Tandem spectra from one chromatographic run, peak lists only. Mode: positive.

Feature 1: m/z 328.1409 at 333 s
	[158.085,152]
	[174.987,228]
	[194.081,161]
	[208.096,375]
	[215.106,299]
	[238.104,351]
	[245.115,194]
	[253.110,161]
	[259.117,171]
	[268.115,218]
	[269.128,156]
	[271.146,199]
	[275.131,460]
	[289.123,185]
	[296.138,213]
	[298.131,1000]
	[305.682,166]
	[328.141,915]

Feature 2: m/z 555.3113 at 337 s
	[119.088,187]
	[130.087,225]
	[150.103,88]
	[175.146,147]
	[203.175,94]
	[294.176,88]
	[357.277,313]
	[392.282,120]
	[433.742,96]
	[435.198,99]
	[465.254,86]
	[499.061,99]
	[514.920,102]
	[535.343,94]
	[540.296,134]
	[546.033,99]
	[553.286,126]
	[555.304,1000]

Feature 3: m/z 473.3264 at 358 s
	[95.084,107]
	[135.116,128]
	[147.113,172]
	[175.146,140]
	[177.166,469]
	[189.160,187]
	[199.146,107]
	[203.146,142]
	[215.147,138]
	[279.162,130]
	[391.303,148]
	[427.318,172]
	[453.337,172]
	[455.317,1000]
	[456.310,392]
	[471.307,150]
	[471.347,489]
	[473.329,732]

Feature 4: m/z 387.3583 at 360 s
	[145.046,131]
	[161.134,154]
	[216.968,117]
	[251.001,117]
	[287.101,103]
	[287.145,131]
	[289.061,150]
	[319.232,103]
	[322.044,215]
	[344.275,93]
	[352.279,140]
	[352.317,238]
	[355.265,248]
	[356.242,112]
	[369.278,145]
	[369.348,150]
	[385.353,112]
	[387.358,1000]

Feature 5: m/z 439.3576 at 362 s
	[107.072,480]
	[109.100,580]
	[147.115,540]
	[185.131,580]
	[186.067,520]
	[196.105,680]
	[201.154,860]
	[223.152,600]
	[227.098,500]
	[231.146,520]
	[243.144,1000]
	[253.289,640]
	[255.908,640]
	[326.100,640]
	[351.121,520]
	[359.247,600]
	[369.287,520]
	[439.363,880]

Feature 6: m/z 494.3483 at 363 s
	[88.084,37]
	[109.090,37]
	[112.078,53]
	[127.036,41]
	[151.075,45]
	[163.080,37]
	[173.090,48]
	[198.138,40]
	[305.241,93]
	[318.919,48]
	[333.242,220]
	[334.231,38]
	[373.025,45]
	[399.264,44]
	[455.314,37]
	[476.417,69]
	[485.747,40]
	[494.351,1000]

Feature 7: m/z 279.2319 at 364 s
	[83.085,755]
	[84.083,796]
	[95.082,653]
	[97.058,837]
	[99.082,918]
	[123.118,632]
	[131.084,816]
	[155.806,714]
	[177.082,592]
	[180.143,816]
	[181.117,673]
	[205.084,632]
	[207.118,612]
	[237.148,1000]
	[243.215,857]
	[249.136,735]
	[251.097,1000]
	[261.217,959]

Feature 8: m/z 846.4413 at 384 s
	[117.069,28]
	[119.084,438]
	[120.088,44]
	[135.079,56]
	[281.140,81]
	[343.013,30]
	[415.210,418]
	[416.216,190]
	[432.234,170]
	[433.243,45]
	[434.252,30]
	[437.131,45]
	[437.194,1000]
	[438.198,135]
	[675.976,39]
	[807.983,87]
	[812.264,28]
	[843.417,32]

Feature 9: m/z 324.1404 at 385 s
	[95.089,101]
	[115.032,80]
	[119.087,141]
	[123.117,104]
	[135.080,101]
	[135.113,77]
	[155.031,261]
	[232.145,80]
	[252.200,95]
	[253.166,74]
	[264.097,86]
	[266.244,80]
	[277.142,224]
	[280.929,107]
	[307.225,77]
	[313.176,126]
	[322.215,83]
	[324.142,1000]

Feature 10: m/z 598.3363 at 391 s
	[102.023,27]
	[134.055,40]
	[146.062,34]
	[162.054,577]
	[163.056,91]
	[190.049,158]
	[191.049,35]
	[208.060,1000]
	[209.057,87]
	[210.036,30]
	[254.201,35]
	[337.266,29]
	[355.262,447]
	[356.266,88]
	[376.245,29]
	[500.214,41]
	[562.316,40]
	[580.325,95]

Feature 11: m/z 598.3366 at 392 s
	[144.043,87]
	[162.054,657]
	[163.056,116]
	[173.093,44]
	[175.152,33]
	[186.075,40]
	[190.048,202]
	[208.060,1000]
	[209.063,79]
	[239.181,66]
	[263.180,46]
	[332.074,38]
	[337.240,69]
	[355.260,395]
	[356.264,74]
	[373.272,42]
	[562.316,46]
	[580.323,55]

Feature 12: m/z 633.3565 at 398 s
	[95.052,88]
	[122.025,91]
	[130.084,157]
	[145.101,187]
	[151.107,83]
	[175.045,83]
	[181.085,85]
	[192.068,91]
	[192.953,101]
	[207.163,93]
	[274.112,160]
	[277.220,88]
	[327.227,85]
	[389.101,120]
	[452.259,107]
	[460.826,93]
	[594.999,107]
	[633.357,1000]

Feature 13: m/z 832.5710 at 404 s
	[299.258,1000]
	[300.260,154]
	[301.267,21]
	[437.194,37]
	[440.277,481]
	[441.278,86]

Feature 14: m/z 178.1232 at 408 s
	[91.054,119]
	[137.067,146]
	[160.088,150]
	[171.950,79]
	[178.120,1000]

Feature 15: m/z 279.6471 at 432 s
	[86.097,228]
	[104.108,874]
	[118.922,205]
	[124.977,331]
	[125.094,236]
	[132.086,236]
	[136.934,433]
	[167.140,213]
	[172.951,394]
	[184.073,1000]
	[199.062,228]
	[210.967,268]
	[211.095,260]
	[213.110,205]
	[214.959,205]
	[229.130,276]
	[240.097,244]
	[244.021,386]

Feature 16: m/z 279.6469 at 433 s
	[104.105,838]
	[111.077,208]
	[112.992,221]
	[118.919,559]
	[124.999,247]
	[146.989,201]
	[149.022,234]
	[161.132,208]
	[162.948,468]
	[163.013,195]
	[180.959,214]
	[184.071,1000]
	[194.117,214]
	[210.973,435]
	[216.976,493]
	[228.978,428]
	[233.132,214]
	[271.132,201]

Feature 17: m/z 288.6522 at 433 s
	[93.068,218]
	[104.104,335]
	[121.098,312]
	[162.142,212]
	[181.022,429]
	[184.077,365]
	[185.054,271]
	[214.939,429]
	[232.951,265]
	[233.078,194]
	[239.082,188]
	[240.095,1000]
	[241.108,288]
	[252.956,341]
	[256.006,494]
	[263.937,194]
	[264.269,206]
	[270.965,271]

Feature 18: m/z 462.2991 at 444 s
	[95.085,152]
	[113.058,134]
	[149.097,119]
	[183.033,116]
	[198.964,105]
	[209.117,141]
	[221.177,112]
	[243.207,119]
	[254.981,101]
	[290.282,217]
	[308.293,152]
	[316.192,155]
	[400.271,224]
	[426.329,195]
	[443.362,148]
	[453.195,130]
	[460.367,116]
	[462.299,1000]

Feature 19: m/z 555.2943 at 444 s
	[117.052,104]
	[145.105,104]
	[155.009,1000]
	[179.143,115]
	[192.954,131]
	[269.979,108]
	[313.271,785]
	[315.284,158]
	[317.062,131]
	[326.957,119]
	[355.283,150]
	[393.230,181]
	[400.956,119]
	[401.290,142]
	[508.212,127]
	[537.278,181]
	[553.294,123]
	[555.288,427]

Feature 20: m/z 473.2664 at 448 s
	[161.130,86]
	[190.964,125]
	[192.961,83]
	[195.003,135]
	[270.931,117]
	[299.263,86]
	[313.277,133]
	[326.293,89]
	[353.269,86]
	[415.222,107]
	[427.353,86]
	[433.229,1000]
	[434.245,146]
	[439.026,96]
	[439.325,138]
	[467.202,115]
	[471.343,260]
	[473.261,253]

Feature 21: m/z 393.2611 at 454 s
	[84.957,36]
	[122.026,73]
	[127.049,39]
	[149.135,104]
	[164.142,45]
	[183.113,39]
	[191.163,42]
	[194.956,42]
	[205.190,39]
	[228.973,41]
	[248.128,44]
	[270.969,51]
	[335.188,38]
	[338.146,38]
	[371.216,50]
	[375.139,36]
	[391.304,48]
	[393.259,1000]

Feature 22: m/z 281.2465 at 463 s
	[81.065,385]
	[83.086,586]
	[95.083,260]
	[118.923,289]
	[125.094,269]
	[136.930,240]
	[161.131,567]
	[184.076,654]
	[185.071,250]
	[190.963,250]
	[210.964,289]
	[228.979,558]
	[238.819,269]
	[258.038,289]
	[262.032,269]
	[263.235,539]
	[269.132,269]
	[281.246,1000]

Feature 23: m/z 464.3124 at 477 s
	[81.068,14]
	[109.100,17]
	[124.013,22]
	[142.027,14]
	[155.012,13]
	[196.205,16]
	[292.300,302]
	[293.300,51]
	[310.312,113]
	[311.314,19]
	[313.274,22]
	[322.048,15]
	[327.285,13]
	[390.279,25]
	[421.277,17]
	[446.299,66]
	[462.300,18]
	[464.315,1000]

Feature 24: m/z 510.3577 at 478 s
	[86.095,95]
	[104.106,563]
	[114.066,76]
	[124.998,116]
	[184.072,601]
	[185.082,83]
	[203.181,81]
	[289.967,76]
	[339.292,214]
	[452.294,76]
	[453.240,76]
	[453.320,83]
	[495.313,93]
	[507.264,280]
	[507.365,90]
	[508.303,207]
	[508.375,1000]
	[510.353,962]

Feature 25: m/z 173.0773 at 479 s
	[113.967,75]
	[130.063,87]
	[132.949,112]
	[133.934,83]
	[136.075,58]
	[151.940,91]
	[155.979,87]
	[167.951,66]
	[167.974,75]
	[173.079,1000]

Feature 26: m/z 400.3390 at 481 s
	[81.047,449]
	[95.084,507]
	[109.106,464]
	[111.117,507]
	[121.101,826]
	[147.118,507]
	[150.136,420]
	[163.149,1000]
	[175.111,391]
	[201.164,594]
	[215.177,464]
	[264.261,435]
	[277.221,464]
	[309.036,464]
	[321.169,478]
	[341.274,522]
	[381.310,840]
	[384.293,391]

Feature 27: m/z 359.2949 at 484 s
	[81.068,174]
	[95.084,150]
	[135.124,115]
	[153.092,115]
	[163.152,160]
	[177.162,122]
	[181.130,125]
	[187.148,146]
	[196.140,185]
	[209.153,226]
	[294.222,112]
	[301.142,167]
	[312.660,153]
	[323.278,139]
	[342.285,139]
	[357.202,136]
	[357.277,157]
	[359.291,1000]

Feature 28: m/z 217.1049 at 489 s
	[116.998,52]
	[129.975,82]
	[133.933,43]
	[159.036,75]
	[169.944,46]
	[174.948,62]
	[182.990,105]
	[192.965,174]
	[204.051,49]
	[217.103,1000]

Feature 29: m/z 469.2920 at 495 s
	[83.082,74]
	[97.101,44]
	[98.983,360]
	[111.117,71]
	[155.010,1000]
	[156.014,78]
	[171.072,50]
	[173.020,340]
	[175.102,49]
	[189.051,81]
	[229.045,501]
	[230.030,51]
	[260.900,61]
	[326.299,47]
	[352.168,59]
	[395.244,137]
	[396.267,57]
	[469.294,697]

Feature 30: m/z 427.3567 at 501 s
	[133.095,201]
	[161.130,237]
	[173.129,288]
	[175.143,192]
	[177.163,625]
	[187.146,219]
	[189.164,256]
	[191.179,196]
	[201.161,525]
	[219.175,228]
	[233.192,324]
	[257.188,247]
	[259.200,228]
	[285.177,192]
	[360.670,187]
	[409.348,507]
	[415.328,187]
	[427.358,1000]

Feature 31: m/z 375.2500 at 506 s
	[107.084,47]
	[109.066,36]
	[109.101,36]
	[117.066,65]
	[131.086,47]
	[159.115,40]
	[171.018,39]
	[173.127,40]
	[177.133,46]
	[187.145,44]
	[197.131,40]
	[201.167,67]
	[243.213,56]
	[281.169,45]
	[303.223,77]
	[372.746,89]
	[373.315,62]
	[375.251,1000]

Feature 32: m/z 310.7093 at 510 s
	[121.098,185]
	[135.117,139]
	[149.133,188]
	[221.147,151]
	[231.157,442]
	[240.165,1000]
	[249.168,973]
	[264.272,270]
	[267.176,142]
	[274.097,224]
	[287.698,151]
	[288.213,146]
	[292.262,624]
	[296.703,179]
	[299.199,742]
	[299.696,473]
	[308.203,467]
	[308.709,158]

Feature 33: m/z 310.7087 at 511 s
	[97.991,206]
	[161.018,99]
	[221.193,119]
	[231.158,174]
	[240.164,558]
	[249.168,179]
	[263.241,104]
	[264.259,97]
	[287.693,134]
	[290.223,97]
	[292.263,683]
	[297.211,146]
	[299.200,1000]
	[299.701,437]
	[300.210,196]
	[300.705,144]
	[308.202,122]
	[308.714,295]

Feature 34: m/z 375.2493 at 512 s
	[145.057,45]
	[145.099,70]
	[152.080,43]
	[165.131,45]
	[170.022,53]
	[170.991,45]
	[185.993,49]
	[211.956,45]
	[215.130,66]
	[221.145,51]
	[227.050,47]
	[245.107,43]
	[255.151,43]
	[285.222,122]
	[304.996,45]
	[307.181,70]
	[373.282,119]
	[375.247,1000]

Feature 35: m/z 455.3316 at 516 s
	[115.038,46]
	[119.086,46]
	[135.113,49]
	[159.114,46]
	[208.146,44]
	[239.153,64]
	[264.276,44]
	[369.147,48]
	[400.243,62]
	[411.278,51]
	[414.366,48]
	[419.248,59]
	[419.318,48]
	[421.260,76]
	[435.349,53]
	[439.290,49]
	[453.321,109]
	[455.333,1000]

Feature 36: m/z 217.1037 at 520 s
	[85.101,112]
	[135.928,55]
	[138.073,60]
	[151.929,72]
	[153.939,69]
	[163.143,52]
	[174.963,72]
	[195.050,101]
	[196.840,63]
	[217.105,1000]

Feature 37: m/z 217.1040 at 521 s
	[85.105,127]
	[132.086,105]
	[139.037,105]
	[151.978,62]
	[174.978,76]
	[185.030,94]
	[213.078,101]
	[217.103,1000]

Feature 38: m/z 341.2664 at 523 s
	[123.116,102]
	[148.952,102]
	[156.109,74]
	[163.153,77]
	[165.121,68]
	[173.136,74]
	[174.905,93]
	[175.143,90]
	[191.143,77]
	[223.088,93]
	[240.240,81]
	[275.200,90]
	[293.210,322]
	[294.216,118]
	[294.232,99]
	[323.289,77]
	[339.136,71]
	[341.266,1000]

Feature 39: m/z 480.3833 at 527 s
	[95.086,78]
	[121.101,48]
	[123.117,48]
	[135.118,54]
	[139.110,64]
	[149.134,68]
	[161.130,59]
	[165.124,78]
	[219.175,94]
	[227.182,53]
	[245.187,177]
	[285.220,68]
	[299.236,66]
	[381.316,52]
	[421.346,160]
	[439.357,1000]
	[440.356,216]
	[441.365,62]

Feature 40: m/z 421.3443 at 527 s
	[109.099,150]
	[110.102,105]
	[121.101,182]
	[133.102,300]
	[161.128,243]
	[175.147,179]
	[185.132,137]
	[191.159,112]
	[201.163,144]
	[203.183,134]
	[213.164,150]
	[215.177,147]
	[229.086,141]
	[257.179,150]
	[259.207,233]
	[277.181,105]
	[403.338,160]
	[421.347,1000]

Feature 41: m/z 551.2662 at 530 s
	[145.101,52]
	[177.053,94]
	[213.094,63]
	[230.938,55]
	[313.150,63]
	[372.179,49]
	[387.782,60]
	[435.210,63]
	[448.209,55]
	[474.280,65]
	[508.241,123]
	[518.215,52]
	[523.268,74]
	[526.485,61]
	[537.000,90]
	[539.508,49]
	[548.308,82]
	[551.262,1000]

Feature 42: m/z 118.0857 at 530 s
	[96.513,141]
	[99.515,101]
	[118.084,1000]

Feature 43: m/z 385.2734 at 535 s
	[91.053,213]
	[93.070,111]
	[95.073,119]
	[117.068,168]
	[120.090,111]
	[135.086,168]
	[153.045,127]
	[162.132,107]
	[171.114,148]
	[174.991,111]
	[204.045,119]
	[207.038,131]
	[221.116,131]
	[221.160,176]
	[230.106,107]
	[258.120,139]
	[309.088,221]
	[385.276,1000]

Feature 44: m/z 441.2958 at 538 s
	[123.039,35]
	[175.151,46]
	[183.045,72]
	[187.147,49]
	[193.161,51]
	[245.190,49]
	[313.270,63]
	[319.193,76]
	[337.206,158]
	[393.185,35]
	[418.300,52]
	[418.802,34]
	[420.359,54]
	[423.367,41]
	[425.341,35]
	[439.227,74]
	[439.298,51]
	[441.296,1000]

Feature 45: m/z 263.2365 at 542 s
	[79.054,98]
	[81.066,118]
	[86.095,95]
	[95.083,66]
	[123.081,111]
	[134.943,111]
	[137.135,59]
	[138.136,108]
	[149.130,141]
	[151.144,95]
	[166.173,72]
	[181.152,92]
	[203.105,82]
	[203.179,92]
	[245.217,105]
	[246.229,69]
	[263.236,1000]

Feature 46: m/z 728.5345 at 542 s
	[337.206,30]
	[374.257,175]
	[374.758,102]
	[377.265,1000]
	[378.269,170]
	[551.398,69]
	[551.897,70]

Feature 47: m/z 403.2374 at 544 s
	[173.081,53]
	[174.089,55]
	[188.107,122]
	[198.091,45]
	[202.120,67]
	[213.117,48]
	[214.124,34]
	[216.137,50]
	[228.136,167]
	[333.159,31]
	[345.159,37]
	[347.170,33]
	[359.174,42]
	[373.189,96]
	[374.199,31]
	[387.205,59]
	[388.215,74]
	[403.238,1000]

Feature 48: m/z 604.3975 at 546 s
	[113.042,40]
	[119.085,59]
	[137.059,52]
	[187.145,50]
	[216.063,1000]
	[217.067,64]
	[243.079,41]
	[337.201,50]
	[355.208,47]
	[377.266,48]
	[417.165,43]
	[418.210,41]
	[426.254,40]
	[427.398,46]
	[537.203,40]
	[539.333,42]
	[542.237,41]
	[602.444,47]

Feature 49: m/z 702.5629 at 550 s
	[184.072,313]
	[306.305,28]
	[329.212,27]
	[347.189,41]
	[347.227,27]
	[348.200,53]
	[348.288,1000]
	[349.290,260]
	[350.298,35]
	[351.660,26]
	[374.253,31]
	[377.225,39]
	[377.265,651]
	[378.267,123]
	[402.359,31]
	[563.519,33]
	[699.371,28]
	[700.463,27]

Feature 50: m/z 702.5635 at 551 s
	[173.130,88]
	[184.074,1000]
	[185.070,88]
	[242.248,85]
	[251.033,105]
	[297.270,108]
	[315.241,91]
	[323.913,114]
	[348.287,951]
	[349.293,150]
	[361.240,144]
	[377.266,422]
	[378.270,127]
	[379.286,91]
	[467.048,101]
	[479.364,91]
	[502.741,111]
	[535.418,118]

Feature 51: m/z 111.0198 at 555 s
	[87.005,338]
	[88.004,430]
	[96.010,437]
	[97.008,1000]
	[97.030,155]
	[98.006,204]
	[99.014,183]
	[100.013,162]
	[102.974,246]
	[106.014,437]
	[107.016,253]
	[107.939,120]

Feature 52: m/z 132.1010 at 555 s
	[86.096,1000]
	[132.100,492]

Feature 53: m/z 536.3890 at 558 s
	[95.084,79]
	[97.102,75]
	[107.087,97]
	[142.026,1000]
	[161.136,64]
	[166.951,64]
	[175.146,182]
	[213.165,108]
	[243.205,79]
	[367.320,259]
	[387.322,99]
	[390.350,62]
	[395.372,382]
	[407.781,64]
	[503.324,103]
	[510.823,73]
	[533.359,81]
	[536.383,112]

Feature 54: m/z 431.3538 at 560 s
	[85.099,96]
	[86.101,113]
	[126.067,86]
	[126.140,93]
	[151.073,1000]
	[157.015,96]
	[165.089,659]
	[179.108,99]
	[212.155,199]
	[261.256,109]
	[363.301,139]
	[388.046,99]
	[391.355,86]
	[401.180,109]
	[413.254,93]
	[413.341,96]
	[429.339,113]
	[431.349,298]

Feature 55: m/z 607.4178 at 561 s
	[97.098,39]
	[125.132,25]
	[127.038,28]
	[142.017,25]
	[161.126,25]
	[165.090,1000]
	[166.093,142]
	[293.102,25]
	[351.291,28]
	[431.388,356]
	[432.393,140]
	[434.401,27]
	[547.234,36]
	[548.236,36]
	[589.396,28]
	[604.525,35]
	[605.885,25]
	[607.413,32]

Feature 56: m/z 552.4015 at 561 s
	[104.105,104]
	[142.025,68]
	[184.071,471]
	[258.109,71]
	[391.146,61]
	[421.238,95]
	[433.223,74]
	[447.205,68]
	[461.203,123]
	[465.224,90]
	[521.252,176]
	[522.260,64]
	[526.997,62]
	[527.986,71]
	[534.389,136]
	[549.252,1000]
	[550.251,613]
	[552.404,604]

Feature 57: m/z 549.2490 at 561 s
	[104.109,49]
	[143.008,50]
	[184.073,308]
	[199.030,43]
	[406.229,44]
	[407.188,53]
	[419.223,48]
	[420.219,43]
	[421.237,156]
	[431.188,48]
	[447.216,63]
	[449.210,59]
	[521.257,126]
	[523.254,74]
	[523.289,54]
	[527.993,45]
	[546.344,58]
	[549.248,1000]

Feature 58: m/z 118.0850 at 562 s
	[76.927,56]
	[118.086,1000]

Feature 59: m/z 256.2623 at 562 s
	[88.075,212]
	[151.982,45]
	[173.016,82]
	[173.054,71]
	[230.243,126]
	[231.027,97]
	[231.049,67]
	[231.938,104]
	[242.006,71]
	[256.260,1000]

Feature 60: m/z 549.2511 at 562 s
	[104.107,183]
	[142.021,76]
	[184.073,428]
	[405.210,159]
	[406.208,96]
	[409.245,122]
	[419.180,72]
	[420.223,145]
	[421.227,78]
	[433.204,110]
	[447.222,100]
	[462.231,74]
	[476.222,122]
	[487.402,76]
	[488.216,70]
	[521.262,161]
	[529.402,78]
	[549.249,1000]

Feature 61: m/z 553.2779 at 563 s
	[133.971,53]
	[171.004,54]
	[175.149,51]
	[184.069,260]
	[369.332,113]
	[382.339,57]
	[409.231,70]
	[423.219,79]
	[433.202,58]
	[443.769,49]
	[462.236,64]
	[479.275,54]
	[497.306,78]
	[527.991,91]
	[535.263,124]
	[550.263,180]
	[551.247,116]
	[553.280,1000]

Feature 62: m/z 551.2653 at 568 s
	[123.046,50]
	[173.021,47]
	[184.074,90]
	[270.919,44]
	[369.331,113]
	[409.234,56]
	[435.219,89]
	[441.389,46]
	[441.828,44]
	[450.234,94]
	[451.236,46]
	[463.213,54]
	[478.228,68]
	[495.236,44]
	[495.276,90]
	[523.275,104]
	[537.008,68]
	[551.263,1000]

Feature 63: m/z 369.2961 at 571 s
	[131.081,38]
	[131.987,26]
	[135.114,40]
	[151.965,35]
	[159.970,46]
	[163.079,49]
	[190.021,34]
	[214.077,37]
	[216.178,37]
	[224.834,31]
	[275.203,52]
	[277.244,52]
	[283.181,26]
	[312.191,37]
	[341.346,46]
	[356.193,31]
	[367.286,26]
	[369.296,1000]

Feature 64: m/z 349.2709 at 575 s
	[89.062,50]
	[99.079,48]
	[121.100,88]
	[143.948,53]
	[149.006,117]
	[151.110,105]
	[179.175,50]
	[189.127,44]
	[194.152,51]
	[198.022,44]
	[293.222,68]
	[299.266,48]
	[304.307,48]
	[306.789,53]
	[307.079,50]
	[315.012,48]
	[331.285,48]
	[349.270,1000]

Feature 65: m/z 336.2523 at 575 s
	[96.096,137]
	[102.087,60]
	[148.034,106]
	[152.109,81]
	[185.010,102]
	[185.040,120]
	[198.129,63]
	[220.911,77]
	[224.127,511]
	[251.151,109]
	[267.119,77]
	[283.167,63]
	[296.291,53]
	[334.114,88]
	[334.286,60]
	[336.248,1000]

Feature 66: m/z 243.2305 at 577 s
	[83.050,127]
	[95.086,264]
	[98.105,106]
	[103.070,95]
	[104.948,111]
	[111.079,138]
	[131.072,138]
	[168.969,190]
	[181.161,90]
	[201.135,132]
	[205.191,116]
	[208.098,169]
	[217.934,111]
	[243.234,1000]

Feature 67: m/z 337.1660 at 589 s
	[169.014,193]
	[174.992,262]
	[179.012,130]
	[185.020,105]
	[185.986,110]
	[186.982,138]
	[189.004,503]
	[191.006,166]
	[203.022,221]
	[207.067,108]
	[215.022,138]
	[223.025,149]
	[225.033,180]
	[253.075,133]
	[266.078,105]
	[335.155,160]
	[335.175,152]
	[337.164,1000]

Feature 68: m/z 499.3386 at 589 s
	[87.038,14]
	[126.020,18]
	[140.070,16]
	[159.117,14]
	[179.102,18]
	[219.169,11]
	[358.219,12]
	[367.191,11]
	[372.213,22]
	[396.375,15]
	[459.240,13]
	[480.391,12]
	[481.325,19]
	[481.365,12]
	[484.311,18]
	[497.278,46]
	[497.358,14]
	[499.338,1000]

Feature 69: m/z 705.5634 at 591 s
	[124.996,23]
	[184.073,365]
	[345.240,130]
	[346.244,35]
	[347.256,26]
	[349.154,27]
	[349.212,41]
	[349.270,1000]
	[349.883,21]
	[350.272,181]
	[351.278,61]
	[376.311,24]
	[379.281,137]
	[563.519,48]
	[564.521,29]
	[703.476,24]
	[703.569,53]

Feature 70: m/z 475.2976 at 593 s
	[105.071,61]
	[147.122,66]
	[184.920,59]
	[187.014,63]
	[210.053,65]
	[251.048,875]
	[252.050,120]
	[307.108,602]
	[308.109,218]
	[351.286,61]
	[363.171,1000]
	[364.175,391]
	[419.232,602]
	[420.236,129]
	[433.939,65]
	[472.329,63]
	[473.313,76]
	[475.299,605]

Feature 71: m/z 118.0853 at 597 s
	[94.941,62]
	[118.085,1000]

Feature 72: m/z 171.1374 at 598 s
	[130.923,40]
	[171.136,1000]

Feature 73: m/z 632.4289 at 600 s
	[103.035,38]
	[173.016,37]
	[190.982,31]
	[198.050,117]
	[211.034,36]
	[214.008,33]
	[216.061,1000]
	[217.075,33]
	[282.313,31]
	[299.055,40]
	[307.202,41]
	[354.247,32]
	[372.051,29]
	[380.273,28]
	[433.303,28]
	[445.389,30]
	[528.283,48]
	[611.578,28]

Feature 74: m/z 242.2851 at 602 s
	[85.098,93]
	[97.102,96]
	[159.014,48]
	[197.046,82]
	[210.886,65]
	[215.176,86]
	[239.882,52]
	[240.124,76]
	[242.283,1000]

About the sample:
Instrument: maXis
Run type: pooled QC
Project: CalTech murine model autism study
MassIVE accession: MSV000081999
